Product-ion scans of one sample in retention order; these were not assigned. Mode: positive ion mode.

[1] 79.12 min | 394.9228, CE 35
223.149   5%
238.010   4%
265.186   4%
284.207   4%
293.049   7%
295.279   3%
301.109   3%
308.727   3%
335.297   6%
337.405   5%
341.290   6%
348.306   6%
349.109   4%
353.094   7%
354.045   4%
359.314   6%
367.304   4%
376.323   34%
377.297   100%
378.239   3%
385.443   5%
386.868   3%

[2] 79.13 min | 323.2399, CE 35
107.017   11%
121.060   15%
135.117   13%
142.974   10%
157.057   10%
159.070   9%
167.174   11%
193.175   9%
197.163   18%
209.078   15%
221.221   10%
235.071   10%
247.218   31%
265.258   18%
267.263   15%
268.223   15%
277.330   16%
281.243   13%
287.245   13%
305.215   100%
308.154   12%
314.260   15%

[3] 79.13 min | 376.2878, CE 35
161.056   10%
208.879   12%
214.118   9%
217.037   11%
231.281   7%
240.772   7%
245.176   15%
272.257   10%
313.182   9%
314.286   8%
330.145   10%
332.409   8%
335.246   7%
340.241   10%
341.247   100%
346.977   18%
347.941   11%
355.219   22%
357.377   15%
358.287   81%
359.088   37%
359.743   7%

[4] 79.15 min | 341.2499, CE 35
247.218   2%
307.325   5%
325.311   100%

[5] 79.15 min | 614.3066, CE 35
331.309   20%
353.650   43%
425.440   43%
430.362   29%
469.055   21%
481.423   20%
484.306   22%
514.476   95%
521.323   23%
525.753   28%
553.704   24%
555.490   41%
556.714   27%
567.993   67%
577.677   37%
578.889   24%
584.575   20%
586.082   20%
595.381   100%
596.402   97%
597.101   20%
614.298   21%

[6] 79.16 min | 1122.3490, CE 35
321.881   4%
653.776   5%
658.035   6%
666.199   7%
695.623   3%
757.880   11%
766.009   5%
776.408   3%
777.981   14%
779.100   8%
791.477   3%
868.872   3%
878.059   34%
879.451   4%
890.174   37%
990.112   100%
991.248   22%
998.934   4%
1006.996   4%
1075.915   5%
1086.735   3%
1102.145   5%

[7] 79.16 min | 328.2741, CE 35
95.032   2%
110.967   3%
142.929   3%
143.980   3%
157.051   2%
200.159   2%
214.212   4%
216.117   2%
228.231   6%
249.157   4%
250.282   6%
268.276   3%
282.240   5%
286.954   4%
292.174   4%
299.190   4%
300.243   3%
309.156   12%
310.223   100%

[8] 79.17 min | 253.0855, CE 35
99.851   6%
123.056   5%
128.829   11%
129.882   3%
150.973   100%
151.979   29%
161.171   6%
179.160   4%
184.974   3%
197.177   4%
211.120   3%
212.806   9%
217.150   4%
225.129   17%
226.109   3%
235.063   13%
236.034   22%
238.014   16%
239.128   7%
251.225   5%

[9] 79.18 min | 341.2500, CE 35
307.240   4%
324.266   9%
325.310   100%

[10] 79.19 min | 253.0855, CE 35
129.036   10%
151.020   100%
151.904   17%
167.947   3%
169.106   5%
179.171   5%
193.083   5%
194.011   4%
195.036   5%
198.051   3%
207.198   4%
210.986   4%
212.257   5%
213.075   9%
225.185   11%
226.094   5%
235.209   23%
236.155   14%
238.022   17%
239.288   5%
240.074   4%

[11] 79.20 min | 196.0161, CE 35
84.056   2%
88.973   2%
92.998   4%
95.066   5%
110.969   2%
119.046   5%
135.088   3%
136.151   3%
137.097   3%
138.096   80%
139.120   10%
151.102   5%
151.887   2%
153.005   3%
154.936   100%
177.090   15%
178.085   10%
186.976   5%

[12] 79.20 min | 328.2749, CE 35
111.148   3%
130.057   3%
155.023   2%
156.012   3%
214.186   3%
227.128   3%
228.147   3%
249.138   4%
250.250   6%
282.251   7%
292.321   4%
309.353   19%
310.279   100%

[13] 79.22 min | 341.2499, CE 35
307.363   3%
325.285   100%

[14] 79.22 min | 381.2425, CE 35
335.190   2%
363.356   100%

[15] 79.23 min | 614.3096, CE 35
253.112   8%
309.299   7%
369.368   6%
395.269   11%
399.401   5%
407.755   8%
514.561   100%
523.468   6%
534.541   6%
535.666   6%
553.514   8%
555.988   11%
565.661   7%
567.878   21%
568.634   11%
573.219   6%
579.505   8%
584.059   5%
595.624   53%
596.444   21%
597.398   17%
605.610   12%

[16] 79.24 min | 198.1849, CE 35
67.011   14%
68.954   39%
72.096   20%
79.048   22%
81.026   54%
83.053   87%
86.029   20%
93.039   51%
94.971   39%
97.000   100%
100.001   33%
107.020   60%
109.093   14%
111.086   24%
114.116   26%
121.086   53%
125.134   14%
128.112   29%
135.051   15%
156.077   17%
156.930   13%
180.117   34%

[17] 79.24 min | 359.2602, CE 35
121.147   2%
202.104   3%
211.144   2%
251.187   12%
265.325   10%
314.339   2%
315.278   3%
318.029   2%
323.257   10%
341.346   100%
350.270   4%

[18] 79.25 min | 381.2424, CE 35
323.222   3%
339.888   2%
363.313   100%

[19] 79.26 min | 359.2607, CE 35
133.023   3%
251.146   11%
264.897   5%
298.748   4%
315.196   2%
341.315   100%

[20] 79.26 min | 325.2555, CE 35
95.086   4%
109.080   5%
123.164   3%
130.910   2%
143.160   2%
145.074   3%
151.186   2%
156.803   3%
169.087   3%
171.085   3%
185.098   2%
197.155   3%
212.171   2%
213.177   2%
225.036   3%
267.159   2%
268.139   36%
269.203   100%
289.239   3%
297.180   2%
307.267   33%

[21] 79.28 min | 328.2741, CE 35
129.002   2%
143.097   3%
228.106   3%
250.211   5%
282.217   5%
286.111   2%
286.952   4%
292.301   3%
300.306   2%
309.312   13%
310.259   100%
311.158   3%

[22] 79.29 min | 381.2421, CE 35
321.333   2%
323.275   2%
363.237   100%
371.894   3%

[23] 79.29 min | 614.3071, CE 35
264.879   8%
311.270   5%
348.092   5%
351.302   4%
398.364   7%
408.857   5%
441.264   6%
466.230   9%
467.406   7%
474.414   20%
476.346   5%
514.399   100%
526.329   7%
552.516   5%
555.564   6%
567.737   5%
568.495   15%
577.535   9%
582.814   6%
596.055   60%
597.012   5%
597.659   4%

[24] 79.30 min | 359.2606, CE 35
136.985   2%
202.169   2%
247.231   6%
251.291   12%
265.272   4%
315.357   3%
318.059   3%
323.332   7%
341.269   100%

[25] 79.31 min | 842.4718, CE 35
274.973   16%
314.822   16%
359.069   12%
363.229   21%
401.380   10%
479.405   9%
489.217   30%
533.016   13%
706.418   14%
715.030   15%
735.302   20%
776.919   21%
780.010   18%
782.679   10%
783.374   10%
790.201   27%
792.831   33%
799.665   15%
806.396   12%
824.289   100%
825.300   43%
833.505   18%

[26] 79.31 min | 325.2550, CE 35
109.097   3%
121.003   2%
131.025   2%
143.117   3%
156.957   3%
169.036   4%
170.967   4%
183.021   2%
185.086   3%
211.080   3%
213.162   3%
241.225   3%
247.309   14%
255.083   2%
267.194   3%
268.298   37%
269.188   100%
279.249   3%
307.245   34%

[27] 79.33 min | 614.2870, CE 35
253.059   7%
323.082   11%
358.257   5%
361.085   7%
383.380   5%
425.201   7%
474.416   15%
499.739   5%
514.553   100%
530.191   5%
553.439   9%
554.769   5%
567.013   6%
567.970   18%
572.968   10%
578.359   6%
582.086   7%
591.799   5%
593.317   6%
595.556   31%
596.293   19%
597.635   7%

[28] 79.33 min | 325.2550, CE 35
94.921   2%
109.047   3%
121.115   3%
129.046   2%
135.162   3%
149.139   3%
157.118   3%
168.946   3%
171.002   2%
182.998   3%
184.839   2%
211.018   2%
213.215   3%
225.179   3%
247.194   10%
249.232   3%
267.049   3%
268.202   29%
269.265   100%
279.241   3%
289.244   3%
307.238   35%

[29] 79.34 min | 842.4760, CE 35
391.300   15%
401.340   14%
443.099   20%
445.353   100%
489.427   62%
500.344   18%
533.370   28%
577.431   19%
630.540   14%
686.150   22%
692.600   15%
696.235   16%
707.666   24%
723.147   17%
755.161   18%
767.383   17%
771.090   18%
788.629   22%
795.476   16%
797.435   43%
805.568   19%
824.782   59%

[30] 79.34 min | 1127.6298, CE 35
681.165   78%
909.155   56%
929.547   21%
1059.532   54%
1067.514   44%
1080.675   21%
1084.433   100%
1088.737   78%
1109.627   83%

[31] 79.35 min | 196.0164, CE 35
88.879   2%
110.104   2%
121.019   5%
133.135   5%
136.048   5%
137.138   3%
138.089   73%
139.083   9%
149.148   3%
149.996   5%
151.038   7%
151.952   7%
153.024   7%
154.874   100%
159.011   3%
160.052   2%
167.145   5%
167.930   7%
172.935   5%
178.167   17%
181.124   3%
186.816   3%

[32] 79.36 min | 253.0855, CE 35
95.093   3%
102.932   4%
104.994   3%
123.079   2%
128.935   8%
151.002   100%
151.969   10%
165.112   2%
167.002   4%
169.218   3%
175.017   2%
195.077   5%
197.004   5%
207.191   3%
210.170   2%
211.116   4%
217.172   4%
225.179   17%
235.050   21%
238.086   17%
239.071   3%

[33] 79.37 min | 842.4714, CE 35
259.236   33%
401.242   73%
445.504   39%
447.220   29%
489.209   38%
511.490   25%
533.202   90%
539.647   13%
613.399   15%
640.335   25%
690.131   34%
737.308   29%
768.246   37%
788.812   13%
791.571   20%
793.379   14%
796.150   36%
806.550   40%
811.675   19%
819.901   18%
824.688   100%
825.614   18%

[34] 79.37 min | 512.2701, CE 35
237.136   23%
245.274   14%
340.024   16%
354.241   16%
370.402   12%
381.433   13%
393.434   12%
396.275   21%
397.399   16%
414.081   21%
451.447   24%
453.241   17%
458.284   21%
465.947   17%
468.457   14%
470.791   70%
479.785   18%
484.239   52%
494.421   100%
495.142   43%
497.188   15%
503.765   44%

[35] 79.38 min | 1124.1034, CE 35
586.512   9%
681.058   56%
707.728   21%
779.290   40%
879.407   88%
1023.141   23%
1037.749   77%
1054.869   100%
1085.912   40%
1089.975   74%
1104.696   78%

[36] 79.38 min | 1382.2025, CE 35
1253.825   24%
1363.219   100%

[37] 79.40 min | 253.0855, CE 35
81.022   2%
103.000   3%
120.989   2%
129.067   8%
150.965   100%
152.035   6%
154.916   3%
165.190   3%
175.089   5%
177.025   4%
183.167   3%
184.883   4%
195.145   4%
197.196   9%
210.049   3%
211.031   3%
217.186   8%
225.208   12%
232.039   3%
235.053   25%
238.144   12%
239.237   2%

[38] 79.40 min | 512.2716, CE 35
265.259   19%
270.018   16%
282.250   26%
287.079   18%
316.055   17%
339.420   21%
352.984   23%
412.280   28%
417.006   15%
437.807   15%
439.511   19%
459.113   14%
466.121   17%
470.909   16%
473.706   17%
475.416   34%
481.289   50%
488.890   21%
489.546   21%
494.317   100%
495.229   38%
503.261   19%

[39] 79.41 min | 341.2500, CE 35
109.054   3%
121.091   4%
135.061   3%
136.135   2%
149.101   2%
161.085   2%
247.261   3%
248.226   4%
301.071   2%
314.369   16%
323.308   56%
324.287   100%

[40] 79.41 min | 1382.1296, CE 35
1013.993   100%

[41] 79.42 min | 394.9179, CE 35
185.005   2%
187.103   4%
198.222   2%
225.160   3%
235.157   2%
279.319   2%
281.278   2%
283.030   3%
293.091   2%
295.174   3%
301.030   5%
307.230   8%
331.339   3%
333.405   2%
336.370   2%
337.199   6%
348.406   11%
349.276   13%
349.989   2%
351.059   6%
367.182   2%
377.348   100%

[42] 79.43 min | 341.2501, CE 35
109.069   2%
121.071   3%
135.050   4%
147.024   2%
247.303   6%
305.373   3%
323.277   100%

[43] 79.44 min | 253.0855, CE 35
99.098   2%
122.947   3%
129.062   11%
129.962   3%
151.053   100%
151.948   7%
161.119   3%
167.035   3%
168.984   3%
174.895   2%
179.075   5%
195.065   2%
197.089   9%
207.202   6%
211.034   5%
212.015   8%
217.180   4%
225.125   13%
232.246   9%
235.045   35%
238.231   16%
239.222   3%

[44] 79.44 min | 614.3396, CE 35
235.233   12%
241.077   8%
318.191   16%
351.390   11%
376.923   10%
474.220   34%
483.503   8%
514.617   92%
546.751   8%
548.386   12%
554.506   13%
555.234   12%
556.044   9%
568.024   43%
569.390   26%
577.818   30%
584.999   11%
586.316   10%
595.937   100%
596.609   46%
597.451   25%
607.112   14%

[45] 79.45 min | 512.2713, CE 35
253.020   15%
288.252   11%
321.725   11%
354.350   16%
370.422   23%
380.217   17%
399.816   21%
418.240   23%
419.507   11%
440.163   21%
449.283   21%
455.496   13%
466.331   22%
467.235   14%
470.719   19%
473.890   23%
484.861   11%
494.383   100%
495.310   47%
496.265   10%
500.385   27%
502.915   27%

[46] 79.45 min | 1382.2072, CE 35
1089.358   100%
1379.290   81%

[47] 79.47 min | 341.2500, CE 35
108.993   2%
121.032   3%
135.116   5%
149.075   3%
161.126   3%
245.243   2%
247.304   6%
305.338   2%
323.279   100%

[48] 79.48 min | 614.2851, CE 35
243.901   8%
293.138   13%
391.337   10%
399.416   8%
448.970   10%
457.466   18%
474.373   20%
514.480   30%
521.445   10%
542.245   11%
552.851   17%
567.079   11%
569.944   12%
572.064   14%
572.963   11%
581.862   10%
595.819   100%
596.599   29%
597.451   16%
599.962   11%
601.491   10%
604.595   9%

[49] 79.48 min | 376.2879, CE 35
123.000   11%
135.097   8%
150.930   9%
195.074   11%
209.101   9%
241.207   22%
281.164   9%
300.965   9%
314.079   12%
319.667   20%
322.100   11%
330.016   17%
330.671   7%
335.069   27%
341.343   62%
344.285   8%
347.182   11%
348.272   11%
352.762   14%
358.192   100%
359.175   83%
364.388   8%

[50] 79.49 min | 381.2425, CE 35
239.153   3%
267.133   2%
269.158   6%
289.306   3%
295.139   2%
309.161   5%
313.258   2%
323.222   3%
325.200   6%
337.077   9%
338.210   2%
341.772   16%
344.926   2%
347.421   3%
359.799   4%
365.295   100%
366.252   3%
374.213   5%

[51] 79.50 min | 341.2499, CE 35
109.085   2%
121.068   3%
135.103   4%
147.053   2%
149.072   2%
161.113   2%
217.132   2%
247.283   6%
323.312   100%

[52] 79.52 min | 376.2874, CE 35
152.880   10%
192.815   5%
230.249   9%
236.004   6%
265.113   8%
266.166   7%
284.258   10%
311.147   5%
313.388   18%
316.315   6%
319.098   5%
327.085   10%
332.208   16%
335.061   98%
338.309   6%
341.311   61%
343.307   8%
345.053   5%
354.265   7%
358.081   69%
359.028   100%
367.259   9%

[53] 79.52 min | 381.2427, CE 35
211.008   3%
218.856   2%
223.212   2%
244.878   2%
252.177   2%
255.079   5%
269.168   9%
295.362   4%
311.346   4%
323.249   7%
337.280   3%
341.884   14%
365.403   100%
366.327   5%

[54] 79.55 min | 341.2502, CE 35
109.046   4%
121.099   5%
135.089   6%
147.045   4%
149.123   3%
160.994   2%
203.162   2%
217.195   3%
247.298   5%
301.062   2%
314.361   12%
323.325   72%
324.299   100%

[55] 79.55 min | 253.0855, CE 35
95.077   5%
129.039   8%
129.994   5%
150.982   100%
152.028   21%
153.055   3%
161.174   3%
175.791   5%
185.176   3%
194.971   5%
197.197   11%
211.182   6%
213.215   6%
217.214   5%
225.219   22%
226.098   7%
235.207   13%
236.163   13%
237.227   9%
238.125   18%
238.914   4%
251.009   4%

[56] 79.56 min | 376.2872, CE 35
137.166   14%
221.246   17%
233.274   11%
262.069   10%
272.233   28%
274.301   13%
276.187   11%
306.154   25%
309.901   22%
316.305   11%
317.124   26%
321.316   13%
327.359   41%
330.401   14%
334.208   16%
334.932   88%
340.166   13%
341.214   76%
345.221   14%
358.048   100%
359.199   77%
359.809   17%

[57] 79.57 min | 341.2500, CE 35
307.316   4%
314.389   3%
325.289   100%

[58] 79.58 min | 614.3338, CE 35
309.095   36%
365.396   21%
395.287   31%
407.173   24%
436.948   16%
459.410   22%
484.369   28%
514.568   56%
521.469   17%
565.297   24%
567.813   47%
568.441   18%
572.910   18%
579.377   52%
581.631   32%
584.752   23%
586.607   17%
591.078   40%
595.533   84%
596.276   100%
597.089   24%
605.528   32%

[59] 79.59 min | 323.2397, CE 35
95.109   12%
105.107   10%
107.081   8%
123.161   8%
130.975   9%
133.084   12%
135.166   11%
143.121   10%
163.100   9%
164.952   9%
169.092   11%
183.080   17%
185.073   12%
197.078   12%
245.284   18%
247.165   27%
251.195   8%
265.055   14%
268.206   23%
287.287   26%
305.227   100%
308.192   14%

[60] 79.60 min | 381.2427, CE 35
269.239   3%
283.207   3%
311.372   2%
325.360   7%
341.203   3%
341.850   7%
351.296   2%
365.275   100%
366.669   2%
367.401   3%
374.721   4%

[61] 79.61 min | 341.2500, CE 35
307.203   4%
325.298   100%

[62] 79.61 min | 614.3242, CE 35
323.714   13%
395.170   23%
407.195   34%
437.018   13%
442.209   17%
454.511   15%
470.544   28%
482.525   33%
483.226   29%
486.685   27%
504.829   25%
514.117   20%
560.228   15%
567.459   50%
568.302   27%
573.162   17%
577.807   20%
578.747   31%
591.276   20%
595.402   49%
596.408   100%
597.208   29%

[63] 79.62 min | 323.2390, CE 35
100.852   9%
104.980   10%
119.053   10%
121.086   10%
133.058   14%
135.138   14%
149.059   16%
154.989   8%
169.005   14%
183.102   19%
241.252   9%
245.244   30%
249.069   15%
259.158   10%
265.205   21%
279.173   12%
281.172   16%
282.029   17%
287.271   16%
295.233   9%
305.239   100%
308.280   16%

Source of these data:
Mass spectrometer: LTQ-FT (Thermo Fisher Scientific)
This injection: blank injection
Study: LC-MS analysis of parsley
